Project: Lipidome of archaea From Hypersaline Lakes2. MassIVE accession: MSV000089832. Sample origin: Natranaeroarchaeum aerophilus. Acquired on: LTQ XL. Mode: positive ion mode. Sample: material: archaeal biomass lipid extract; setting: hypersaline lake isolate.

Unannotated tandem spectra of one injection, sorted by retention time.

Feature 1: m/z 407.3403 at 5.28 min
220.0690	3
221.0852	9
249.1104	6
250.0888	14
266.0549	11
360.1588	100
361.2547	26
362.1819	14
405.4456	5

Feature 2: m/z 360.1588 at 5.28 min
300.9574	40
341.0896	100

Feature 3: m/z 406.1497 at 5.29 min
360.1407	100
361.1287	10

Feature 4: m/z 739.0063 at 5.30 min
381.0984	100
407.2977	7
407.9940	42
409.0220	6
579.2932	6
679.2016	7
680.2025	6
681.2874	6
703.3412	9
719.2476	10
720.3960	10
721.2619	32
722.1895	6
737.2486	16

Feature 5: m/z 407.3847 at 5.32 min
220.0462	11
221.1070	26
222.1865	7
248.1517	4
249.0450	18
250.0634	39
266.0956	28
293.9772	8
334.0960	4
360.0895	100
361.2600	29
362.2266	31

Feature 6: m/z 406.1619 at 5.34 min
360.1546	100
361.0987	11

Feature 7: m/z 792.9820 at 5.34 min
406.2048	100
407.2328	29
407.9927	21
790.2474	3

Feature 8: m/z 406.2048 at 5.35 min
360.1530	100
361.2064	30
362.2409	3
406.2076	14

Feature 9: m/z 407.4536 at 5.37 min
220.1755	9
221.0596	21
222.1108	7
249.0608	14
250.0742	42
266.0511	30
293.9943	6
360.2073	100
361.1870	25
362.1463	35

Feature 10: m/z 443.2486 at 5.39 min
315.1486	8
384.1536	3
423.1765	11
424.4207	22
425.0771	100
426.0769	56
427.1809	9
441.2355	31

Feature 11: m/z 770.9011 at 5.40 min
173.0405	4
228.0872	12
243.9977	19
338.1141	31
339.1509	9
384.0154	100
385.0038	32
385.8863	7
752.2770	3

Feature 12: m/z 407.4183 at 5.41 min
220.1370	7
221.0829	18
222.0459	5
249.0578	12
250.1084	32
266.1232	26
294.0582	4
360.1252	100
361.2558	29
362.1828	26
405.2563	5

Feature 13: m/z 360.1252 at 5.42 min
250.1402	30
341.2157	100

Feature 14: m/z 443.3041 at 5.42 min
315.0487	5
396.2552	4
407.2906	4
423.1870	10
424.2797	11
425.0433	100
426.1988	43
427.1681	10
441.1856	36

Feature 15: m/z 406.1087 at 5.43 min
360.2099	100
361.1917	12

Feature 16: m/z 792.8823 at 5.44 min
406.1254	100
407.2826	35
408.1366	15
790.2133	6

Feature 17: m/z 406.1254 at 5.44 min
360.1882	100
361.1407	30
362.1693	4

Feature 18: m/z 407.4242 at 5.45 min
220.2718	8
221.0416	18
222.0386	6
248.0943	3
249.0320	12
250.0319	36
266.1218	28
294.0287	4
360.1487	100
361.1085	29
362.1785	31

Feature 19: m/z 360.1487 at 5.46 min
173.0293	42
250.2378	95
258.8453	100
341.0424	78

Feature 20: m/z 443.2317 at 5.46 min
159.0718	4
202.9846	5
273.0884	5
287.1790	4
291.0600	8
314.9301	11
384.0868	7
407.2232	8
408.0583	6
423.1689	26
425.1712	100
426.0777	64
427.2465	11
441.1847	44

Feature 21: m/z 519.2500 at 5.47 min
289.1834	6
307.0658	6
335.2218	10
345.1161	6
359.0304	16
427.1471	5
465.1727	8
483.2375	50
484.2769	9
499.1132	7
501.1098	100
502.1059	29
503.0770	6
517.1680	27

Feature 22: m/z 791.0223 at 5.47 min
406.1206	100
407.2071	14
789.2763	11

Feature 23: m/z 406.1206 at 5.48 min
360.2083	100
361.1314	15

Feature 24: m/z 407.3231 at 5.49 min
220.0156	4
221.1049	12
222.1851	3
249.0493	7
250.0844	21
266.0101	16
360.0821	100
361.1472	25
362.2857	18

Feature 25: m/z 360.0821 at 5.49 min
126.0107	64
179.1490	57
244.9240	100
330.9493	56
358.4200	89

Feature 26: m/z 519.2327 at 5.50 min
141.0384	7
225.0393	6
307.1425	6
335.1038	13
345.2432	6
359.0392	19
465.1603	6
483.0894	57
484.1678	10
500.4157	12
501.0438	100
502.1432	26
503.1180	5
517.2231	33

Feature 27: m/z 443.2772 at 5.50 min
135.1719	4
227.0857	4
291.0200	11
315.0401	5
383.1622	3
384.9560	5
397.1901	5
407.0581	10
423.1880	23
424.3383	32
425.0873	100
426.1915	39
427.1393	12
441.1273	45

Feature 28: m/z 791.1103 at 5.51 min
406.1595	100
407.1075	16
408.0932	4
789.3025	13

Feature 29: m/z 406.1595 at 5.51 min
360.1908	100
361.2054	13

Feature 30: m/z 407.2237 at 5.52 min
221.1368	8
249.0128	4
250.0742	14
266.0522	11
360.1657	100
361.2153	29
362.2823	12
405.3018	11
407.2253	5

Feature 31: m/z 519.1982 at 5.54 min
141.1007	6
209.0562	5
267.0770	4
306.9827	7
335.1215	11
345.1814	4
359.0818	16
465.2802	6
483.0824	45
484.2084	10
499.1755	6
501.0717	100
502.1544	27
517.1840	28

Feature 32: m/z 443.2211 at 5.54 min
275.2393	3
291.0851	7
315.0940	6
383.0548	4
384.0512	4
385.1479	6
399.1951	3
407.2137	4
423.1828	27
424.1217	24
425.1033	100
426.2146	38
427.1684	11
441.1442	45

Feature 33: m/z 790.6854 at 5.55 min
406.1584	100
407.1863	20
771.3658	3

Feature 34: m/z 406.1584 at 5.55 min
360.1743	100
361.0911	20

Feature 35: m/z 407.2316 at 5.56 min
221.0516	4
249.0817	3
250.0409	7
266.0967	5
360.1862	100
361.2271	25
362.2099	6
405.1968	9

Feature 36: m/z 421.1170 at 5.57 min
89.0379	10
133.0341	43
177.0595	10
195.0527	3
220.9659	7
226.9157	3
239.0063	100
240.0440	9
271.0184	7
314.9663	10
377.1122	5
403.0969	4
419.0522	18

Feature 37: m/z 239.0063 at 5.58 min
89.1132	19
133.0850	100
134.1229	10
151.0548	7
177.0561	32
178.0914	5
194.9632	4
221.1509	6

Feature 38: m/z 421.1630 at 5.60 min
89.0186	11
133.0036	39
134.0261	4
151.0329	4
177.0510	11
182.9202	4
221.0456	8
227.0252	5
239.0691	100
240.0807	9
271.0556	12
315.0873	11
377.1372	5

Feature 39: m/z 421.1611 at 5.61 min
89.1243	9
133.0372	41
151.0508	5
177.0635	12
195.0901	4
221.1111	6
226.9424	4
239.0115	100
240.0629	10
271.0105	11
315.0537	14
377.1945	5
403.1537	4
419.1359	17

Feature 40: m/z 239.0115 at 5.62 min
89.0644	22
133.1099	100
134.0260	6
150.9889	10
177.0466	26
195.0492	5
220.9725	7

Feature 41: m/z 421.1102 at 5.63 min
89.1141	12
112.9586	4
133.0498	51
134.0603	4
177.0869	14
195.0467	4
221.0214	6
226.9612	3
238.9935	100
240.0877	10
271.0519	14
314.9525	13
333.0497	4
377.1686	8

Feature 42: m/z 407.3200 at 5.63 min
239.1119	6
360.1962	100
361.1846	23
362.2182	5
405.3020	14

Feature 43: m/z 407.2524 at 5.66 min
239.0787	6
360.1746	100
361.1015	27
362.2740	5
405.1977	13

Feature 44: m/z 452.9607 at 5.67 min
141.1079	6
209.0646	5
225.1213	9
275.1692	5
293.1675	7
321.0752	5
399.1331	5
417.0592	46
418.1010	6
433.0681	6
434.5047	10
435.1320	100
436.1501	18
451.0453	10

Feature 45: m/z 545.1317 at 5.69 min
141.1118	5
225.1222	5
291.0380	5
315.1558	4
333.0801	6
358.8829	6
361.1918	4
371.0509	4
384.9964	9
491.3432	5
509.1344	32
527.0777	100
528.1410	23
543.2052	7

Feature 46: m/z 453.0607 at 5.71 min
141.1579	5
208.9565	6
223.0317	6
225.1223	7
241.0284	5
275.1669	5
293.1647	7
319.1161	5
320.9993	5
399.2020	6
417.0103	47
434.9996	100
436.0711	17
451.1948	10

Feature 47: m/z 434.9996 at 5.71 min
169.0960	9
209.1203	10
223.0990	11
239.0999	16
241.0542	14
269.0855	11
293.1260	15
295.1280	13
296.9315	15
318.8887	9
361.1879	9
399.2499	12
417.1407	100
418.2553	17

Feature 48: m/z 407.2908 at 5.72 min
133.0992	3
238.9932	6
360.1384	100
361.1619	25
362.1945	4
405.2202	16

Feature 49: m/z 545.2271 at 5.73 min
141.0730	5
291.1026	5
293.2705	3
333.1622	5
359.0727	6
361.0867	4
385.0551	9
453.0966	5
509.1919	27
510.1288	5
527.0897	100
528.1479	24
529.1661	3
543.1418	6

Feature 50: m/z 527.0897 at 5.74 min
133.0797	6
164.9896	5
177.1442	4
209.1041	4
293.1113	5
315.1783	5
332.2572	5
333.1789	11
358.9809	100
360.1012	16
361.0467	4
491.1158	6
509.0956	35
510.1639	6

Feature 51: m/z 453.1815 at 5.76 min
141.1422	6
209.1042	6
223.0760	8
224.9389	10
241.0836	5
275.0867	6
293.0457	10
319.0080	5
399.2428	10
417.1739	46
418.1691	6
435.0688	100
436.1590	19
451.1150	10

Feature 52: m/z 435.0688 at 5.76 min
169.0255	10
209.1338	10
223.1382	12
239.0132	21
241.1660	12
267.0940	12
269.1003	12
279.0370	16
293.0326	12
295.1872	10
367.2915	11
399.2614	16
417.1300	100
418.1652	19

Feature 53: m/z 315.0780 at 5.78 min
89.0991	26
121.0232	18
133.0351	93
134.0816	5
164.9885	92
166.1403	10
177.1160	20
191.0841	4
208.9721	100
210.0821	11
221.0148	9
227.0716	19
253.0046	6
271.0606	11

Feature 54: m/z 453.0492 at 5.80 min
141.1137	6
223.0933	6
225.1548	8
275.1393	5
293.0802	11
319.1882	5
321.1341	4
359.2195	4
399.2106	5
417.0451	50
418.0315	5
435.0407	100
436.0819	20
451.1871	7

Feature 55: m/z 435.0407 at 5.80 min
207.0670	9
239.1401	14
241.1391	11
250.9854	13
267.0286	8
269.1313	11
291.1831	9
293.1608	15
295.1163	10
297.1328	8
361.1398	15
399.1288	13
417.0472	100
418.2209	10

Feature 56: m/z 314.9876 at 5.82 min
89.0225	21
121.0808	18
132.9876	82
134.1196	5
164.9926	86
166.1061	6
177.0663	21
191.0548	3
209.0014	100
210.0354	11
220.9937	8
227.0981	17
252.9399	6
270.9708	9

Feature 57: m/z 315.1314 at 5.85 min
89.0319	27
120.9972	19
133.0362	95
134.0899	4
165.0048	91
165.9897	8
177.0300	20
191.0672	3
209.0113	100
210.0564	11
221.0099	5
227.0911	16
252.9135	6
271.0675	10

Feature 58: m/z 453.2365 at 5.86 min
141.0725	6
209.0855	5
223.0378	5
225.0713	7
235.0678	5
267.0289	4
275.1320	4
293.1310	12
399.1211	8
417.0315	46
418.0488	8
435.0482	100
436.1443	18
451.2286	14

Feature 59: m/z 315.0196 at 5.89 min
89.0449	27
121.0267	20
132.9801	88
134.0947	5
164.9359	85
166.1084	7
177.0231	22
191.0462	4
209.0070	100
210.0103	10
220.9165	7
227.0119	16
252.9725	5
271.0354	11

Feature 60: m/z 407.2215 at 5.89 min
360.1755	100
361.1516	28
362.2029	4
405.0548	6
407.2192	4

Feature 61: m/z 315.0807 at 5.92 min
89.0216	24
121.0518	18
133.0460	88
134.1193	4
164.9627	82
166.0891	8
177.0228	21
191.0986	4
208.9724	100
210.0180	10
221.0267	6
227.0668	18
252.9034	8
271.0209	11

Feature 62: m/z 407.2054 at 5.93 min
360.1728	100
361.1829	26
362.1504	3
405.0290	4

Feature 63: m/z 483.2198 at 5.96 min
133.0400	4
208.9992	4
315.0301	100
315.9777	15
465.1041	12
466.0968	3

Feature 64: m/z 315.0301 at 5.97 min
89.0198	22
121.0293	17
133.0647	83
134.1185	5
165.0475	79
166.0673	6
177.0884	21
209.0093	100
209.9901	11
220.9073	5
227.0731	15
252.9347	6
271.0699	9

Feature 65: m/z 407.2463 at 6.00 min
360.1506	100
361.1283	27
362.1917	4
405.2703	6

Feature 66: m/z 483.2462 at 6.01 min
133.0026	4
209.0997	3
315.0202	100
316.0028	16
465.0605	16
466.0775	5

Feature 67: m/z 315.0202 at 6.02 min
89.0667	23
121.1236	18
133.0459	89
134.0300	7
147.0934	3
165.0673	76
166.0694	8
176.9651	18
209.0055	100
210.1379	11
221.0704	9
227.0673	13
253.0449	8
271.1321	11

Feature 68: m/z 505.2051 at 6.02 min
257.2115	5
349.1222	5
384.1450	12
467.1833	64
468.2177	19
469.1112	9
469.8763	4
471.1341	6
485.3770	26
486.0915	30
487.1459	28
488.2329	16
489.0945	8
503.1076	100

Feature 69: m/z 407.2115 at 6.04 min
360.1436	100
361.1867	24
362.1465	3
405.2014	5

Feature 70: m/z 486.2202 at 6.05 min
315.0525	13
316.0787	16
317.0290	4
467.1176	4
469.1044	100
470.1369	28

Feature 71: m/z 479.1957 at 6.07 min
141.0803	8
250.9849	7
266.9336	9
279.1780	5
283.1484	5
294.9856	6
300.9447	5
318.9984	9
336.9609	14
425.1209	8
443.0734	52
461.0656	100
462.2055	22
477.1336	58

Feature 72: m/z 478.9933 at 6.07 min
141.0983	8
249.0846	5
253.0282	7
267.0757	8
295.0906	7
319.1303	9
336.9849	21
425.2018	9
443.1385	46
459.0956	6
460.1918	12
461.1503	100
462.2812	20
477.0439	60

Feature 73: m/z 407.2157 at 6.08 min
360.1411	100
361.1714	25
362.2717	4
405.4397	8

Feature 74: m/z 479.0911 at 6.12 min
141.0712	7
267.0494	7
283.1626	6
295.0503	9
305.0496	5
319.0710	7
337.0282	20
425.1722	7
443.0761	46
444.1894	5
459.1064	6
461.0026	100
462.1367	19
477.1541	63

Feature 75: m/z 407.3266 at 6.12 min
360.2161	100
361.2054	24
405.0145	3

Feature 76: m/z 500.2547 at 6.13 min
480.9992	15
483.0703	100
484.2252	28
498.1442	3

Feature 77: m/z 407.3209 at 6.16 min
360.1158	100
361.1821	29
362.2948	4

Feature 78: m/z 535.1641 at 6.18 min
133.1366	42
176.9830	33
221.0987	10
265.1254	9
283.1056	100
284.0901	11
297.1137	8
341.1326	50
342.2109	10
384.9637	28
385.9481	7
447.2440	17
448.2344	4
491.3156	7

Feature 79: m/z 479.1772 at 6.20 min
141.0446	6
267.0612	6
283.0930	11
294.9765	9
318.9889	8
336.9605	28
425.1211	8
443.1061	40
444.2391	6
460.0985	6
461.1306	100
462.1549	17
463.0686	6
477.1030	79

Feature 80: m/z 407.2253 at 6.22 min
360.1354	100
361.1914	23
405.2445	6

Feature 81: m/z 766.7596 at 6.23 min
338.2112	53
381.9385	4
383.2241	32
384.0456	100
406.2098	28
407.1651	6
658.5123	4
731.0744	4
747.2629	6
748.2739	4
749.1896	4
764.2131	19

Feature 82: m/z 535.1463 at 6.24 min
133.0433	34
176.9849	29
221.0237	11
265.1030	10
283.0822	100
284.1328	8
297.1818	6
341.0912	48
341.9940	9
384.9676	30
386.0683	7
447.1818	13
491.2117	13
492.3029	5

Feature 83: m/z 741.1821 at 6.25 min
225.0884	17
356.0480	14
384.0574	25
529.1613	18
563.2143	13
581.1808	25
687.2161	34
705.2100	66
706.2953	12
721.2352	18
722.4835	18
723.1830	100
724.2485	30
739.4128	16

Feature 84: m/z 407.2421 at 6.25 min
360.1327	100
361.1120	25
362.2219	4

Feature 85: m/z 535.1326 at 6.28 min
133.0400	37
177.0764	37
221.0122	13
239.0762	5
264.9045	5
283.0852	100
284.1230	11
297.1140	5
341.0892	42
342.1475	9
385.0217	23
386.1497	6
447.2078	10
491.2666	7

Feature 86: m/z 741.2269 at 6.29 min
225.0876	13
511.2283	9
517.2684	7
529.2535	9
563.1427	11
581.1830	18
683.1755	9
687.3282	23
705.2786	42
706.2794	9
721.2483	12
723.1500	100
724.2303	22
739.2558	7

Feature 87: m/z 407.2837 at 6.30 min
360.1392	100
361.1524	26
362.1682	4
405.2983	6

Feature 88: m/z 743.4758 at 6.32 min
225.0101	18
529.0306	9
563.1143	15
581.0964	20
582.1765	14
687.2653	26
688.2428	21
705.2764	47
706.1669	38
707.3212	13
723.3005	100
724.2424	80
725.2017	24
741.2946	20

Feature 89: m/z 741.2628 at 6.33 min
225.0218	16
511.1154	8
517.2392	7
529.1580	11
563.2504	12
581.2411	20
683.1926	9
687.1571	25
705.1979	49
706.2587	12
721.1987	8
722.5579	11
723.2521	100
724.2681	19

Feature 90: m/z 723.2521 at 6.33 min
493.1356	4
511.0972	6
521.3326	3
563.2357	9
564.2968	3
567.2377	4
581.1872	5
669.2841	4
687.1503	31
688.3383	3
703.2916	4
705.1037	100
706.3937	13
721.4078	4

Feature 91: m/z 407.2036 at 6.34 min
360.1123	100
361.1380	27
362.1786	4
405.3562	7
